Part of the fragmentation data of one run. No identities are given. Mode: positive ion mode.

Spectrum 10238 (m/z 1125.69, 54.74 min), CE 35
864.55; 2 / 899.54; 2 / 995.63; 7 / 996.60; 4 / 1038.86; 3 / 1039.74; 3 / 1066.00; 18 / 1066.66; 100 / 1067.66; 81 / 1096.58; 4 / 1097.75; 3 / 1106.62; 26 / 1107.64; 23

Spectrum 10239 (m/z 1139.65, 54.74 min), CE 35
1010.51; 4 / 1053.56; 4 / 1081.59; 100 / 1111.59; 3 / 1121.63; 39

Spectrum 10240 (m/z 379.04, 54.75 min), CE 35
310.16; 43 / 311.02; 100

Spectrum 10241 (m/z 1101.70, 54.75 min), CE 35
339.30; 8 / 391.34; 5 / 485.26; 27 / 486.32; 6 / 514.14; 4 / 598.31; 4 / 607.24; 14 / 632.36; 4 / 647.38; 34 / 665.24; 100 / 891.59; 10 / 892.47; 5 / 970.44; 4 / 988.29; 5 / 990.71; 4 / 1043.48; 16 / 1073.37; 4 / 1083.56; 49

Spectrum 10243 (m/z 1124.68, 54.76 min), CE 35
863.48; 2 / 994.58; 8 / 995.64; 6 / 1037.64; 3 / 1038.67; 4 / 1065.65; 100 / 1066.63; 86 / 1095.59; 4 / 1096.67; 4 / 1105.66; 21 / 1106.61; 23

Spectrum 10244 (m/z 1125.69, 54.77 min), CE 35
864.59; 2 / 865.60; 2 / 995.61; 9 / 996.60; 5 / 1038.58; 4 / 1039.65; 3 / 1065.96; 13 / 1066.69; 100 / 1067.64; 72 / 1096.58; 4 / 1097.78; 2 / 1106.66; 25 / 1107.61; 21

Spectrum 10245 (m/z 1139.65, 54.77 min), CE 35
1010.44; 3 / 1053.57; 3 / 1081.57; 100 / 1111.61; 2 / 1121.62; 38

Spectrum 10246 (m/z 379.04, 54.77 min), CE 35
309.93; 28 / 310.97; 100

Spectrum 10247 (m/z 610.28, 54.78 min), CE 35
195.07; 17 / 224.10; 3 / 236.18; 7 / 365.21; 12 / 366.35; 4 / 368.19; 10 / 397.23; 95 / 398.22; 27 / 434.15; 3 / 435.59; 3 / 436.23; 11 / 437.21; 3 / 448.21; 100 / 449.22; 23 / 577.27; 22 / 578.35; 8 / 591.29; 3 / 592.24; 4

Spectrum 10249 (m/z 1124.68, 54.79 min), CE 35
994.56; 7 / 995.61; 7 / 1037.63; 2 / 1038.63; 4 / 1065.67; 82 / 1066.65; 100 / 1095.68; 3 / 1096.75; 4 / 1105.63; 17 / 1106.61; 27

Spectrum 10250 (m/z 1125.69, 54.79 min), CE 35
995.63; 5 / 996.71; 5 / 1038.69; 4 / 1039.61; 3 / 1066.63; 100 / 1067.63; 71 / 1096.67; 3 / 1097.64; 2 / 1106.67; 23 / 1107.70; 17

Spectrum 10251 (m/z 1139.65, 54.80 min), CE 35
1010.48; 4 / 1053.62; 3 / 1081.56; 100 / 1111.73; 3 / 1121.62; 39

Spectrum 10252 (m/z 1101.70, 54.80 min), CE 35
339.16; 7 / 485.37; 29 / 486.34; 6 / 504.27; 4 / 514.44; 5 / 598.17; 4 / 607.37; 11 / 632.36; 4 / 647.34; 43 / 665.34; 100 / 745.41; 4 / 834.44; 5 / 891.41; 13 / 892.40; 6 / 970.41; 5 / 1043.51; 20 / 1073.45; 7 / 1083.66; 36

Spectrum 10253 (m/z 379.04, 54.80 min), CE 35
310.01; 34 / 310.99; 100

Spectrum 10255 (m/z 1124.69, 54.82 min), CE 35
863.42; 2 / 864.47; 2 / 994.55; 6 / 995.56; 8 / 1037.67; 2 / 1038.63; 4 / 1065.68; 84 / 1066.65; 100 / 1095.66; 3 / 1096.75; 3 / 1105.64; 18 / 1106.65; 25

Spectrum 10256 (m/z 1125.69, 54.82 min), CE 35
995.65; 7 / 996.61; 4 / 1038.73; 3 / 1066.63; 100 / 1067.63; 57 / 1096.77; 3 / 1106.62; 22 / 1107.69; 15

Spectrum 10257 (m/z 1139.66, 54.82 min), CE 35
1010.60; 4 / 1053.57; 3 / 1081.56; 100 / 1111.52; 3 / 1121.62; 41

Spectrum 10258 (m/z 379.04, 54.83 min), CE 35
309.97; 33 / 310.97; 100

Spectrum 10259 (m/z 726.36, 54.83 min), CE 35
247.66; 22 / 392.09; 43 / 424.38; 22 / 480.58; 19 / 485.53; 100 / 513.65; 17 / 524.40; 15 / 537.37; 16 / 558.08; 18 / 595.22; 45 / 596.58; 39 / 597.55; 25 / 599.62; 15 / 612.48; 18 / 613.52; 71 / 614.44; 36 / 627.81; 50 / 641.80; 21

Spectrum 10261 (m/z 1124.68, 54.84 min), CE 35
863.54; 3 / 994.57; 7 / 995.64; 8 / 1037.63; 4 / 1038.66; 3 / 1065.70; 92 / 1066.64; 100 / 1095.64; 3 / 1096.61; 6 / 1105.67; 22 / 1106.67; 27

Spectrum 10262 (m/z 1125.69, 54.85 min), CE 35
995.66; 5 / 996.59; 8 / 1038.71; 3 / 1039.61; 4 / 1063.66; 2 / 1066.05; 14 / 1066.82; 75 / 1067.69; 100 / 1096.57; 2 / 1097.53; 4 / 1106.60; 17 / 1107.66; 29

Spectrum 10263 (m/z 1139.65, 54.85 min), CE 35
1010.62; 4 / 1053.65; 3 / 1081.59; 100 / 1111.67; 2 / 1121.63; 37

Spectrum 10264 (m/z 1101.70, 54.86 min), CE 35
339.25; 5 / 485.28; 29 / 486.15; 9 / 504.29; 3 / 607.27; 10 / 647.28; 33 / 665.26; 100 / 745.42; 4 / 833.59; 4 / 859.48; 3 / 873.38; 4 / 891.43; 10 / 892.45; 6 / 970.39; 9 / 988.61; 4 / 1043.40; 12 / 1073.51; 7 / 1083.67; 35

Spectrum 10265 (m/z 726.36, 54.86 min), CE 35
312.59; 36 / 366.50; 47 / 383.59; 28 / 461.27; 29 / 485.44; 56 / 545.68; 37 / 564.63; 46 / 599.54; 33 / 605.25; 36 / 613.37; 74 / 614.60; 43 / 635.20; 43 / 643.72; 36 / 680.78; 50 / 681.87; 33 / 697.81; 37 / 707.02; 44 / 708.61; 100

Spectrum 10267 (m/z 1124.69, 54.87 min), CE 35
864.67; 3 / 994.59; 5 / 995.63; 9 / 1037.88; 3 / 1038.68; 5 / 1065.77; 82 / 1066.70; 100 / 1095.60; 3 / 1096.63; 3 / 1105.82; 20 / 1106.69; 25

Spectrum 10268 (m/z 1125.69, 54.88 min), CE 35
864.60; 2 / 865.63; 2 / 995.65; 6 / 996.70; 7 / 1038.63; 4 / 1039.66; 4 / 1066.08; 20 / 1066.78; 88 / 1067.69; 100 / 1096.55; 4 / 1097.74; 4 / 1106.58; 21 / 1107.66; 29

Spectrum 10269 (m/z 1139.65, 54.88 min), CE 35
1010.62; 4 / 1053.64; 3 / 1081.54; 100 / 1111.52; 3 / 1121.63; 38

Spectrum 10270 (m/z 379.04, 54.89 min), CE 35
310.03; 39 / 310.95; 100

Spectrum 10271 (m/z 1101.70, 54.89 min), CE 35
339.20; 5 / 485.32; 32 / 486.42; 8 / 504.36; 6 / 536.27; 3 / 607.24; 11 / 632.18; 3 / 647.28; 41 / 665.27; 100 / 745.30; 7 / 859.34; 4 / 873.28; 4 / 891.34; 7 / 892.33; 7 / 970.55; 6 / 988.39; 6 / 1043.49; 22 / 1083.68; 45

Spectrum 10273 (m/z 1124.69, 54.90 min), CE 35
863.46; 2 / 864.49; 2 / 994.54; 7 / 995.60; 7 / 1037.55; 2 / 1038.60; 4 / 1065.62; 84 / 1066.64; 100 / 1095.67; 3 / 1096.73; 5 / 1105.68; 20 / 1106.64; 24

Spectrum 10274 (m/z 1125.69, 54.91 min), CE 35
995.63; 6 / 996.70; 4 / 1038.69; 3 / 1039.61; 3 / 1066.61; 100 / 1067.63; 66 / 1096.75; 3 / 1097.80; 2 / 1106.61; 20 / 1107.70; 17

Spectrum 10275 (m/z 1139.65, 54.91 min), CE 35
1010.57; 4 / 1053.62; 3 / 1081.58; 100 / 1111.81; 2 / 1121.07; 4 / 1121.69; 35

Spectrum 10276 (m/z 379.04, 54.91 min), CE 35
310.03; 36 / 310.97; 100

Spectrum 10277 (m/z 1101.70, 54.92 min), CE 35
339.05; 3 / 357.30; 3 / 485.29; 28 / 486.25; 7 / 504.12; 6 / 607.30; 12 / 632.19; 3 / 647.23; 28 / 665.27; 100 / 712.31; 3 / 834.39; 5 / 891.33; 10 / 892.42; 3 / 970.48; 10 / 988.59; 6 / 1043.40; 14 / 1073.50; 4 / 1083.55; 35

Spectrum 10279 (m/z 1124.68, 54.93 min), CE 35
863.49; 3 / 898.55; 2 / 994.61; 8 / 995.66; 8 / 1037.57; 3 / 1038.67; 5 / 1065.68; 98 / 1066.63; 100 / 1095.64; 4 / 1096.77; 4 / 1105.67; 23 / 1106.65; 25

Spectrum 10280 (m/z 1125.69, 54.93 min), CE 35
864.54; 2 / 995.64; 6 / 996.58; 4 / 1038.59; 4 / 1039.71; 3 / 1066.08; 20 / 1066.70; 100 / 1067.60; 65 / 1096.67; 4 / 1097.73; 3 / 1106.64; 27 / 1107.67; 18

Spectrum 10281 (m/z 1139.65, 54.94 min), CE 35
1010.55; 3 / 1053.54; 2 / 1081.62; 100 / 1111.77; 2 / 1121.06; 2 / 1121.68; 34

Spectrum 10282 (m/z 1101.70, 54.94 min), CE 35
339.18; 5 / 372.17; 5 / 485.27; 22 / 486.23; 10 / 536.36; 4 / 598.35; 4 / 607.29; 11 / 632.32; 3 / 647.24; 35 / 665.29; 100 / 745.51; 4 / 875.20; 3 / 891.46; 9 / 892.38; 6 / 970.44; 11 / 1043.51; 17 / 1073.58; 4 / 1083.55; 36

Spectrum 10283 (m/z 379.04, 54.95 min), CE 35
309.98; 33 / 310.97; 100

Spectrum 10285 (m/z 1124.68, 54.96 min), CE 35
863.60; 2 / 994.62; 8 / 995.65; 6 / 1037.69; 3 / 1038.68; 4 / 1065.62; 100 / 1066.65; 94 / 1095.60; 3 / 1096.76; 3 / 1105.72; 21 / 1106.68; 23

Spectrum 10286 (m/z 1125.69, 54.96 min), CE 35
864.58; 2 / 995.69; 7 / 996.70; 4 / 1038.71; 4 / 1039.69; 2 / 1066.06; 15 / 1066.73; 100 / 1067.63; 60 / 1096.64; 4 / 1097.64; 2 / 1106.62; 26 / 1107.69; 17

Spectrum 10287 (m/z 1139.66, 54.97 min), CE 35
914.54; 2 / 1010.68; 4 / 1053.55; 3 / 1081.58; 100 / 1111.51; 3 / 1121.00; 3 / 1121.64; 36

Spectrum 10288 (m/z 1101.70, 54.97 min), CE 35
356.67; 4 / 357.32; 5 / 372.31; 7 / 485.27; 36 / 486.22; 8 / 504.20; 8 / 607.26; 9 / 632.26; 5 / 647.28; 42 / 664.69; 9 / 665.38; 100 / 891.46; 13 / 892.53; 8 / 970.59; 7 / 988.56; 8 / 1043.41; 14 / 1073.59; 5 / 1083.58; 53

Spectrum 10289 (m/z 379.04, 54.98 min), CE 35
309.99; 30 / 310.96; 100

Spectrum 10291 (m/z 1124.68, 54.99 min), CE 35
994.52; 6 / 995.56; 7 / 1037.55; 4 / 1038.62; 4 / 1065.64; 100 / 1066.60; 97 / 1095.64; 4 / 1096.74; 3 / 1105.72; 23 / 1106.62; 23

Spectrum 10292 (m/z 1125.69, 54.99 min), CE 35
864.58; 2 / 995.46; 10 / 996.67; 6 / 1038.71; 3 / 1039.72; 3 / 1066.09; 21 / 1066.70; 100 / 1067.63; 93 / 1096.73; 4 / 1097.73; 4 / 1106.65; 25 / 1107.63; 26

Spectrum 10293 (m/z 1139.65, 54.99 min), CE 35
1010.68; 4 / 1053.64; 3 / 1081.59; 100 / 1082.41; 2 / 1111.66; 3 / 1121.58; 38

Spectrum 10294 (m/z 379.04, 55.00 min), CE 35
309.97; 32 / 310.95; 100

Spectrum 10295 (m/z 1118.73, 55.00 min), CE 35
514.01; 7 / 543.41; 11 / 588.37; 13 / 602.40; 19 / 719.68; 5 / 762.10; 9 / 765.54; 5 / 782.60; 9 / 849.80; 6 / 910.47; 19 / 960.27; 11 / 962.73; 46 / 1027.67; 9 / 1074.82; 17 / 1075.83; 24 / 1090.70; 18 / 1091.82; 100 / 1100.63; 5

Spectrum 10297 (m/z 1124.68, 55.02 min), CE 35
863.45; 3 / 994.56; 8 / 995.70; 8 / 1037.63; 3 / 1038.60; 4 / 1065.69; 100 / 1066.65; 94 / 1095.63; 3 / 1096.75; 3 / 1105.73; 23 / 1106.65; 24

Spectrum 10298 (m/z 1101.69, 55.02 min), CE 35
339.30; 5 / 391.35; 4 / 485.27; 15 / 486.21; 6 / 504.37; 4 / 598.32; 3 / 607.23; 9 / 632.39; 3 / 637.42; 3 / 647.26; 27 / 665.27; 100 / 891.38; 7 / 892.47; 5 / 970.49; 4 / 988.44; 4 / 1043.50; 16 / 1073.44; 5 / 1083.56; 30

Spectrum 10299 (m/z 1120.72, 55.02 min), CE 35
477.42; 15 / 651.47; 14 / 784.47; 12 / 798.67; 42 / 863.46; 79 / 933.09; 15 / 946.86; 18 / 949.66; 24 / 964.64; 28 / 973.53; 21 / 990.09; 14 / 994.64; 74 / 1007.58; 100 / 1008.64; 15 / 1010.35; 29 / 1035.87; 12 / 1062.89; 29 / 1093.55; 52

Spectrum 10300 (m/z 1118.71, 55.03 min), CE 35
665.96; 53 / 667.09; 16 / 746.17; 49 / 804.00; 43 / 1091.67; 25 / 1100.56; 100

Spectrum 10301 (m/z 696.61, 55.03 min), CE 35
240.09; 43 / 307.08; 32 / 379.24; 100 / 409.27; 36 / 424.06; 35 / 436.23; 23 / 464.34; 37 / 465.19; 39 / 570.83; 26 / 618.22; 28 / 620.40; 25 / 639.33; 67 / 641.20; 51 / 655.58; 26 / 663.06; 57 / 678.26; 73 / 679.46; 22 / 680.32; 34

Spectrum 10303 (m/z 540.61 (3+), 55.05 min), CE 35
197.26; 2 / 278.66; 4 / 404.94; 9 / 406.65; 3 / 491.43; 11 / 492.18; 2 / 505.97; 3 / 509.94; 8 / 525.60; 12 / 614.37; 2 / 649.72; 4 / 679.94; 18 / 728.05; 5 / 736.48; 100 / 737.19; 3 / 766.55; 2 / 791.11; 3 / 944.29; 3

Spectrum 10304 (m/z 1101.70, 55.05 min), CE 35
339.22; 5 / 391.21; 4 / 485.28; 19 / 486.22; 7 / 504.22; 6 / 514.25; 5 / 598.38; 3 / 607.28; 13 / 632.46; 3 / 647.30; 26 / 665.26; 100 / 891.51; 6 / 892.52; 7 / 970.44; 5 / 988.28; 4 / 1043.44; 18 / 1073.60; 3 / 1083.59; 24

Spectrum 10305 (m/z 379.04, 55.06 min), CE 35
310.03; 38 / 310.96; 100

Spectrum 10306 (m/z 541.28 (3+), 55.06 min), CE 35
491.58; 11 / 509.88; 11 / 525.67; 4 / 582.98; 2 / 680.21; 6 / 736.84; 100

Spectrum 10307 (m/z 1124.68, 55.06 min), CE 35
994.62; 4 / 995.70; 7 / 1037.76; 2 / 1038.84; 4 / 1065.70; 53 / 1066.67; 100 / 1095.63; 2 / 1096.67; 3 / 1105.64; 12 / 1106.67; 28

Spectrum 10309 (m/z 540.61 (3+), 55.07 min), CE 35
182.31; 3 / 349.15; 6 / 405.70; 12 / 453.61; 16 / 456.00; 6 / 464.48; 2 / 474.61; 3 / 491.16; 23 / 509.70; 38 / 512.57; 5 / 519.98; 21 / 524.70; 10 / 525.60; 16 / 584.25; 2 / 590.47; 6 / 647.25; 3 / 736.44; 100 / 813.06; 3

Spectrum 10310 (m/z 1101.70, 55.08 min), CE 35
339.27; 7 / 485.35; 14 / 486.34; 7 / 504.29; 4 / 598.31; 2 / 607.37; 10 / 632.14; 2 / 647.29; 28 / 665.25; 100 / 745.47; 3 / 873.46; 2 / 891.45; 6 / 892.36; 5 / 970.61; 4 / 988.29; 5 / 1043.39; 21 / 1073.57; 3 / 1083.66; 26

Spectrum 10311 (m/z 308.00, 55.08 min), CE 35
175.07; 8 / 180.14; 4 / 201.98; 32 / 208.21; 9 / 209.10; 8 / 222.94; 2 / 238.07; 3 / 244.02; 89 / 245.13; 13 / 265.87; 55 / 280.03; 100

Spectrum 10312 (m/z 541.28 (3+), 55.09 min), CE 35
482.20; 3 / 491.53; 20 / 497.94; 6 / 509.76; 14 / 525.73; 7 / 680.20; 9 / 736.30; 47 / 736.91; 100

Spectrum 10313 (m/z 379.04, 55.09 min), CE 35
309.97; 29 / 310.96; 100

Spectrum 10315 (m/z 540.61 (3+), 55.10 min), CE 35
277.29; 27 / 307.93; 17 / 309.20; 32 / 349.97; 11 / 366.16; 31 / 394.88; 9 / 404.87; 46 / 413.14; 14 / 423.08; 43 / 464.33; 25 / 466.24; 53 / 475.05; 60 / 482.98; 61 / 522.47; 26 / 523.50; 27 / 737.10; 100

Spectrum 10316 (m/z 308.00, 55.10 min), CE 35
175.06; 8 / 180.13; 3 / 202.08; 25 / 208.06; 7 / 209.12; 7 / 216.08; 2 / 244.07; 79 / 245.18; 12 / 265.94; 50 / 279.97; 100

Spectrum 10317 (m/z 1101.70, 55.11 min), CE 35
339.24; 6 / 372.30; 3 / 391.17; 4 / 485.29; 18 / 486.26; 8 / 504.22; 6 / 514.26; 3 / 536.39; 3 / 607.29; 10 / 647.34; 32 / 665.30; 100 / 891.37; 7 / 892.48; 8 / 970.45; 7 / 988.56; 4 / 1043.56; 15 / 1073.41; 4 / 1083.55; 33

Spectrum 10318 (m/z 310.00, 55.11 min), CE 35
175.07; 2 / 177.06; 6 / 202.01; 7 / 204.02; 17 / 208.14; 5 / 209.10; 5 / 210.03; 3 / 239.94; 3 / 244.05; 25 / 245.10; 6 / 246.07; 56 / 247.09; 7 / 268.01; 50 / 281.92; 100

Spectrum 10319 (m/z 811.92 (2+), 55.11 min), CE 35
666.29; 11 / 666.93; 5 / 680.28; 49 / 681.00; 23 / 722.87; 13 / 723.53; 5 / 728.23; 8 / 736.79; 100 / 737.53; 51 / 788.54; 25 / 794.00; 10 / 802.20; 7 / 1065.45; 5 / 1066.56; 9 / 1164.56; 9 / 1165.54; 17 / 1166.59; 8 / 1222.55; 8

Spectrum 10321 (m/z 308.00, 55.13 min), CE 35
175.08; 6 / 180.14; 2 / 202.04; 32 / 208.19; 9 / 209.10; 9 / 223.11; 3 / 238.10; 3 / 244.04; 88 / 245.11; 15 / 265.88; 55 / 280.04; 100

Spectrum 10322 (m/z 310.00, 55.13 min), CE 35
175.04; 4 / 177.04; 6 / 180.13; 3 / 202.04; 10 / 203.95; 18 / 208.09; 5 / 209.10; 7 / 210.08; 3 / 211.19; 2 / 224.99; 3 / 240.07; 4 / 244.02; 32 / 245.24; 11 / 246.05; 63 / 247.05; 9 / 267.89; 64 / 281.94; 100

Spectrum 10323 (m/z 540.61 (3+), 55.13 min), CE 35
427.74; 5 / 483.12; 7 / 491.19; 14 / 497.96; 20 / 498.70; 8 / 509.46; 6 / 519.30; 7 / 525.46; 18 / 529.04; 26 / 584.63; 8 / 603.52; 13 / 609.64; 8 / 679.82; 21 / 680.55; 7 / 736.36; 100 / 737.01; 23 / 872.31; 5 / 1065.51; 14

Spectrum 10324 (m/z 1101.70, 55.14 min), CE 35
339.29; 6 / 372.25; 3 / 391.28; 3 / 485.26; 19 / 486.17; 8 / 504.30; 4 / 598.40; 2 / 607.26; 9 / 632.27; 3 / 647.31; 36 / 665.22; 100 / 745.36; 2 / 891.42; 4 / 892.38; 5 / 970.56; 5 / 988.45; 4 / 1043.43; 19 / 1083.52; 30

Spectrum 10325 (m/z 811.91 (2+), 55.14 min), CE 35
666.23; 10 / 667.01; 4 / 680.22; 34 / 680.98; 19 / 722.82; 8 / 723.54; 5 / 728.41; 5 / 736.98; 100 / 737.92; 9 / 788.31; 8 / 789.03; 10 / 793.65; 5 / 802.22; 5 / 1066.54; 6 / 1164.66; 7 / 1165.63; 13 / 1166.62; 6 / 1222.61; 6
